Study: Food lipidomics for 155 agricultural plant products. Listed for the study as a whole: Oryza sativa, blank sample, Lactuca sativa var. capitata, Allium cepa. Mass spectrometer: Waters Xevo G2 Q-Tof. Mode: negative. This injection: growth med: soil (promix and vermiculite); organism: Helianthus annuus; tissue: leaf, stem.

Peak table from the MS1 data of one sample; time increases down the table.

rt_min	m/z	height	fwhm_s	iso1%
13.41	148.049	1.8e2	2	-
13.41	693.449	1.7e2	2	-
13.41	137.008	2.6e2	2	-
13.43	162.841	2.5e2	3	-
13.43	174.955	3.3e2	1	-
13.43	276.741	2.4e2	2	-
13.43	137.028	1.6e2	1	-
13.44	234.758	6.3e2	2	-
13.44	671.472	3.2e2	1	-
13.44	106.039	1.7e2	1	-
13.44	221.842	1.7e2	2	-
13.45	324.714	5.2e2	2	-
13.46	182.834	3.1e2	1	-
13.46	168.903	2.2e2	1	-
13.46	693.451	2.1e2	1	-
13.46	205.938	1.8e2	2	-
13.46	206.978	1.8e2	3	-
13.47	144.883	1.7e2	3	-
13.47	230.767	2.9e2	4	-
13.48	132.868	5.5e2	2	-
13.48	219.846	2.1e2	5	-
13.49	232.765	2.7e2	4	-
13.49	234.763	2.6e2	2	-
13.49	174.954	2.5e2	2	-
13.49	320.716	2.6e2	2	-
13.50	178.982	1.5e2	2	-
13.51	136.862	3.4e2	8	-
13.51	160.840	2.7e2	1	-
13.51	162.844	1.5e2	2	-
13.51	176.846	5.6e2	3	-
13.51	205.937	2.6e2	3	-
13.52	322.710	3.8e2	1	-
13.53	134.865	7.4e2	12	-
13.53	693.442	1.8e2	1	-
13.54	276.739	4.3e2	1	-
13.54	210.953	4.3e2	2	-
13.54	320.721	1.8e2	2	-
13.54	123.056	1.6e2	3	-
13.55	187.860	1.8e2	2	-
13.56	174.955	2.8e2	3	-
